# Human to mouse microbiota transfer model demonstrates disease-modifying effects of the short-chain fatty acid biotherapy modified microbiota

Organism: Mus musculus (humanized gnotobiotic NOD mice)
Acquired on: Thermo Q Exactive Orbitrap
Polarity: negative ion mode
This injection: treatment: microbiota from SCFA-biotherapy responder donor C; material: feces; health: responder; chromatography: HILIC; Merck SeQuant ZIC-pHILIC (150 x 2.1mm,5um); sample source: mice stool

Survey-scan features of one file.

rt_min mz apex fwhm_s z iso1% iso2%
8.05 299.072 2.0e6 34 1 28 -
8.05 94.980 1.8e6 157 - - -
8.05 194.082 1.2e6 28 - - -
8.05 361.129 1.2e6 23 - - -
8.05 288.156 1.1e6 33 - - -
8.05 152.986 1.0e6 14 - - -
8.05 284.160 3.5e5 17 - - -
8.05 200.065 3.5e5 5 - - -
8.05 205.062 3.3e5 10 - - -
8.05 265.071 3.2e5 11 - - -
8.07 272.076 2.4e6 22 - - -
8.07 213.088 2.0e6 43 - - -
8.07 333.097 1.6e6 14 - - -
8.07 311.076 1.5e6 17 - - -
8.07 316.082 1.5e6 15 - - -
8.07 256.094 8.4e5 43 - - -
8.07 333.028 4.6e5 50 - - -
8.07 96.970 4.0e5 20 - - -
8.07 329.182 3.4e5 5 - - -
8.07 406.198 3.3e5 23 - - -
8.07 301.107 2.9e5 5 - - -
8.08 217.091 8.5e5 33 - - -
8.08 231.087 8.3e5 36 - - -
8.08 199.072 8.0e5 34 - - -
8.08 282.028 5.5e5 11 - - -
8.08 403.090 5.2e5 6 - - -
8.08 336.108 4.6e5 7 - - -
8.08 196.028 4.6e5 10 - - -
8.08 403.150 4.2e5 21 - - -
8.08 595.129 3.9e5 17 - - -
8.08 177.040 3.7e5 7 - - -
8.08 274.034 3.4e5 10 - - -
8.10 184.109 2.7e6 14 - - -
8.10 190.037 2.3e6 9 - - -
8.10 675.388 1.1e6 23 - - -
8.10 131.037 9.8e5 8 - - -
8.10 359.145 9.7e5 19 - - -
8.10 245.012 8.5e5 13 - - -
8.10 172.040 7.2e5 14 - - -
8.10 318.167 6.8e5 34 - - -
8.10 287.125 4.0e5 50 - - -
8.10 190.120 3.1e5 4 - - -
8.11 190.074 1.7e6 14 - - -
8.11 179.069 7.8e5 14 - - -
8.11 207.039 7.3e5 13 - - -
8.11 343.151 5.7e5 47 - - -
8.11 342.150 4.6e5 37 - - -
8.11 320.078 4.1e5 8 - - -
8.11 205.035 3.8e5 14 - - -
8.11 371.135 3.8e5 6 - - -
8.11 275.091 3.6e5 19 - - -
8.11 228.070 3.3e5 9 - - -
8.11 187.080 2.9e5 19 - - -
8.13 258.145 1.6e6 60 - - -
8.13 139.003 9.6e5 40 - - -
8.13 375.156 4.5e5 15 - - -
8.13 804.444 4.4e5 8 - - -
8.13 412.154 3.4e5 16 - - -
8.13 480.218 3.2e5 7 - - -
8.14 175.025 2.3e6 16 - - -
8.14 211.097 4.3e5 13 - - -
8.14 227.093 4.3e5 35 - - -
8.14 301.166 3.3e5 9 - - -
8.14 118.981 3.2e5 6 - - -
8.16 214.072 2.6e6 53 - - -
8.16 341.147 2.6e6 51 - - -
8.16 311.104 6.3e5 20 - - -
8.16 295.082 4.2e5 16 - - -
8.16 373.114 4.1e5 21 - - -
8.16 234.044 3.2e5 9 - - -
8.16 339.156 3.2e5 7 - - -
8.16 392.181 2.9e5 9 - - -
8.17 227.067 2.9e6 14 - - -
8.17 206.013 2.1e6 13 - - -
8.17 162.056 9.8e5 15 - - -
8.17 222.125 5.8e5 34 - - -
8.17 218.122 5.2e5 29 - - -
8.17 339.071 4.8e5 32 - - -
8.17 154.981 4.7e5 45 - - -
8.17 180.030 4.5e5 15 - - -
8.17 351.181 4.3e5 16 - - -
8.17 267.098 4.0e5 14 - - -
8.17 185.082 3.8e5 13 - - -
8.17 739.496 3.7e5 35 - - -
8.17 464.177 3.3e5 15 - - -
8.19 218.013 7.9e5 15 - - -
8.19 247.060 7.6e5 12 - - -
8.19 258.062 7.0e5 16 - - -
8.19 162.023 6.1e5 30 - - -
8.19 168.030 6.0e5 29 - - -
8.19 278.115 5.6e5 28 - - -
8.19 326.088 4.9e5 23 - - -
8.19 167.046 4.7e5 14 - - -
8.19 157.014 4.4e5 15 - - -
8.19 257.114 4.2e5 25 - - -
8.19 381.130 3.4e5 10 - - -
8.19 384.130 3.3e5 8 - - -
8.20 311.124 2.9e6 24 1 16 -
8.20 381.192 7.5e5 17 - - -
8.20 359.096 6.0e5 25 - - -
